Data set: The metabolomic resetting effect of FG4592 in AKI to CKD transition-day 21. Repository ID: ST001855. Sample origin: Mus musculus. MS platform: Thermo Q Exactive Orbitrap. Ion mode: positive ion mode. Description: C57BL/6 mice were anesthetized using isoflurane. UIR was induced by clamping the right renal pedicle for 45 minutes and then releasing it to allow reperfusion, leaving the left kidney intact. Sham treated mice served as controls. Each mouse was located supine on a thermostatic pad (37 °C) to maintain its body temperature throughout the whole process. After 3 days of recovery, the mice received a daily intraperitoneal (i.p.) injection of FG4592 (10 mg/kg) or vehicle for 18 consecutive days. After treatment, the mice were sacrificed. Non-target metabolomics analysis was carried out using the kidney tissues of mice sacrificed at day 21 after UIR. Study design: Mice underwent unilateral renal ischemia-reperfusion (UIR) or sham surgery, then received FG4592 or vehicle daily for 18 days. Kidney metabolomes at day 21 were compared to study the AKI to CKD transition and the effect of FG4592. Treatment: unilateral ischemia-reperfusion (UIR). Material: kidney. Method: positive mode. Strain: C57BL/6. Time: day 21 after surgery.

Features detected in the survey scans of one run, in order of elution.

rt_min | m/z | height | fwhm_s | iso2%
5.59 | 194.1 | 1.9e6 | 15 | 6
5.59 | 83.1 | 1.5e6 | 33 | -
5.59 | 247.1 | 1.2e6 | 11 | -
5.59 | 190.1 | 9.7e5 | 12 | 19
5.59 | 223.1 | 5.6e5 | 16 | -
5.59 | 217.2 | 4.3e5 | 9 | -
5.59 | 251.1 | 4.0e5 | 8 | -
5.59 | 120.1 | 3.9e5 | 12 | -
5.59 | 269.0 | 3.9e5 | 5 | -
5.59 | 140.1 | 3.5e5 | 15 | -
5.59 | 143.1 | 2.2e5 | 27 | -
5.59 | 263.1 | 1.8e5 | 9 | -
5.59 | 157.0 | 1.8e5 | 53 | -
5.59 | 215.1 | 1.6e5 | 16 | -
5.61 | 367.1 | 2.8e6 | 12 | -
5.61 | 205.1 | 2.5e6 | 21 | -
5.61 | 150.0 | 2.4e6 | 132 | -
5.61 | 362.7 | 4.4e5 | 6 | -
5.61 | 153.1 | 2.1e5 | 22 | -
5.64 | 298.1 | 1.1e6 | 6 | -
5.64 | 102.1 | 9.5e5 | 6 | -
5.64 | 250.1 | 9.4e5 | 7 | -
5.64 | 237.2 | 3.7e5 | 21 | -
5.64 | 139.1 | 2.2e5 | 56 | -
5.64 | 210.1 | 2.0e5 | 7 | -
5.64 | 272.2 | 1.9e5 | 6 | -
5.64 | 160.1 | 1.9e5 | 21 | -
5.64 | 170.1 | 1.6e5 | 11 | -
5.66 | 98.5 | 1.2e6 | 196 | -
5.66 | 138.1 | 4.7e5 | 12 | -
5.66 | 99.1 | 3.0e5 | 12 | -
5.66 | 98.1 | 2.6e5 | 18 | -
5.66 | 188.1 | 1.9e5 | 30 | -
5.66 | 171.1 | 1.8e5 | 39 | -
5.66 | 110.5 | 1.6e5 | 21 | -
5.69 | 145.0 | 1.2e6 | 12 | -
5.69 | 153.1 | 2.6e5 | 29 | -
5.69 | 192.1 | 2.3e5 | 12 | -
5.69 | 363.2 | 1.8e5 | 9 | -
5.71 | 127.0 | 1.8e6 | 27 | -
5.71 | 131.1 | 1.6e6 | 6 | -
5.71 | 103.1 | 1.1e6 | 6 | -
5.71 | 222.1 | 5.7e5 | 26 | -
5.71 | 209.1 | 3.9e5 | 10 | -
5.71 | 278.1 | 3.9e5 | 4 | -
5.71 | 281.2 | 3.8e5 | 12 | -
5.71 | 211.1 | 1.7e5 | 19 | -
5.74 | 118.1 | 2.6e6 | 6 | 29
5.74 | 102.1 | 1.4e6 | 10 | -
5.74 | 224.1 | 1.3e6 | 7 | -
5.74 | 102.1 | 1.1e6 | 26 | -
5.74 | 144.1 | 6.2e5 | 9 | -
5.74 | 208.1 | 4.7e5 | 7 | -
5.74 | 156.1 | 4.6e5 | 54 | -
5.74 | 190.1 | 4.5e5 | 13 | -
5.74 | 249.1 | 4.0e5 | 55 | -
5.74 | 187.1 | 3.9e5 | 9 | -
5.74 | 115.0 | 3.9e5 | 73 | -
5.74 | 92.7 | 3.6e5 | 9 | -
5.74 | 277.1 | 3.3e5 | 12 | -
5.74 | 174.1 | 2.7e5 | 35 | -
5.74 | 156.1 | 2.6e5 | 21 | -
5.74 | 170.1 | 2.4e5 | 10 | -
5.74 | 244.2 | 2.1e5 | 7 | -
5.76 | 444.2 | 2.2e6 | 9 | -
5.76 | 167.1 | 1.7e6 | 7 | -
5.76 | 127.0 | 1.7e6 | 12 | -
5.76 | 113.0 | 1.5e6 | 9 | -
5.76 | 144.1 | 1.1e6 | 12 | -
5.76 | 121.1 | 1.0e6 | 6 | -
5.76 | 104.1 | 8.5e5 | 6 | -
5.76 | 107.0 | 8.5e5 | 10 | -
5.76 | 93.1 | 8.3e5 | 10 | -
5.76 | 130.1 | 7.5e5 | 15 | -
5.76 | 350.1 | 7.1e5 | 7 | -
5.76 | 126.1 | 6.9e5 | 65 | -
5.76 | 221.1 | 6.8e5 | 10 | -
5.76 | 121.1 | 6.4e5 | 7 | -
5.76 | 208.1 | 6.2e5 | 6 | -
5.76 | 107.1 | 5.8e5 | 27 | -
5.76 | 84.0 | 5.3e5 | 13 | -
5.76 | 119.1 | 4.6e5 | 6 | -
5.76 | 154.1 | 4.5e5 | 9 | -
5.76 | 148.1 | 4.3e5 | 7 | -
5.76 | 150.1 | 4.2e5 | 7 | -
5.76 | 265.1 | 4.2e5 | 4 | -
5.76 | 409.1 | 3.6e5 | 10 | -
5.76 | 160.1 | 3.0e5 | 47 | -
5.76 | 140.1 | 2.9e5 | 10 | -
5.76 | 162.1 | 2.7e5 | 16 | -
5.76 | 182.1 | 2.6e5 | 21 | -
5.78 | 207.1 | 1.3e6 | 9 | -
5.78 | 102.1 | 1.1e6 | 9 | -
5.78 | 199.2 | 7.6e5 | 41 | -
5.78 | 91.1 | 5.1e5 | 5 | -
5.78 | 138.1 | 4.6e5 | 64 | -
5.78 | 142.0 | 3.3e5 | 10 | -
5.78 | 230.1 | 3.3e5 | 9 | -
5.78 | 112.0 | 3.2e5 | 7 | -
5.78 | 286.1 | 3.1e5 | 9 | -
